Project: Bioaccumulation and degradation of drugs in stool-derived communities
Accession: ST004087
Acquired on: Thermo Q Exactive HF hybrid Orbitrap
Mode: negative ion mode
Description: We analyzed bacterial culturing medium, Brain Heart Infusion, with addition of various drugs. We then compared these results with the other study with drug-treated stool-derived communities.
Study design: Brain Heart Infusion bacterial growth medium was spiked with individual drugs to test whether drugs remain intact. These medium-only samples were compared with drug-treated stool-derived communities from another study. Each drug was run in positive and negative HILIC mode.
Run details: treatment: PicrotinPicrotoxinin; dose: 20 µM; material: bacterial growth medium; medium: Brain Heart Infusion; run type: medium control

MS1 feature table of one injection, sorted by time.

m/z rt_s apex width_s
172.040 25 8.1e5 2
141.001 25 8.0e5 1
135.044 25 5.8e5 2
105.772 25 4.8e5 2
241.010 25 4.8e5 3
105.774 25 4.8e5 2
179.034 25 4.2e5 2
214.108 25 3.8e5 2
145.062 25 2.3e5 4
149.024 26 1.5e6 2
144.991 26 1.2e6 2
160.920 26 1.2e6 1
371.099 26 1.0e6 2
459.280 26 9.4e5 2
191.019 26 9.1e5 2
235.926 26 9.1e5 2
176.997 26 8.4e5 2
299.161 26 7.5e5 1
174.056 26 7.4e5 3
428.186 26 7.2e5 2
226.018 26 7.2e5 1
181.050 26 6.9e5 1
313.177 26 6.6e5 1
102.948 26 6.2e5 9
79.956 26 5.6e5 2
249.153 26 5.4e5 2
209.004 26 5.3e5 2
223.020 26 5.1e5 2
217.017 26 4.7e5 2
128.996 26 4.3e5 5
311.169 26 4.0e5 3
329.233 26 3.7e5 2
305.216 26 3.4e5 3
205.029 26 3.4e5 3
259.001 26 3.0e5 5
171.066 26 3.0e5 3
236.999 26 1.7e5 4
277.184 26 6.9e5 3
135.970 26 6.6e5 9
104.034 26 5.2e5 9
299.919 26 3.5e5 2
336.859 26 3.4e5 3
388.089 27 9.5e5 3
213.070 27 7.6e5 3
361.070 27 6.8e5 3
175.061 27 5.9e5 3
409.054 27 4.8e5 3
173.926 27 3.2e5 3
181.098 27 1.4e6 6
123.008 27 7.3e5 4
128.948 27 6.1e5 2
130.943 27 5.4e5 3
362.876 27 3.3e5 4
151.051 27 2.8e5 4
197.808 27 2.2e5 2
363.067 27 1.8e5 3
195.810 27 1.8e5 2
328.068 27 1.8e5 2
214.880 27 1.7e5 2
139.006 27 1.5e5 2
292.107 27 1.4e5 2
160.841 27 1.5e6 3
162.839 27 1.4e6 3
94.994 27 1.1e6 5
187.861 27 8.4e5 3
187.941 27 6.6e5 14
242.013 27 6.2e5 3
189.858 27 5.1e5 3
387.130 27 4.9e5 3
146.965 27 4.3e5 3
164.836 27 4.3e5 3
166.087 27 3.9e5 2
255.822 27 3.5e5 3
232.931 27 3.5e5 12
257.819 27 3.4e5 2
129.019 27 2.9e5 3
375.049 27 2.9e5 3
180.899 27 2.9e5 3
256.131 27 2.6e5 3
377.101 27 2.4e5 2
132.867 27 2.0e5 6
248.922 27 2.0e5 3
277.062 27 1.8e5 2
136.909 27 1.7e5 3
129.975 27 1.6e5 2
134.864 27 1.5e5 6
221.903 27 1.3e5 5
215.033 28 3.4e5 4
167.931 28 2.8e5 2
225.061 28 2.7e5 11
421.187 28 2.7e5 3
115.003 28 2.6e5 3
102.956 28 2.0e5 3
170.870 28 1.7e5 4
119.946 28 1.7e5 3
411.051 28 1.4e5 3
276.018 28 1.3e5 2
117.928 28 1.2e5 4
217.030 28 1.2e5 5
231.089 28 1.2e6 5
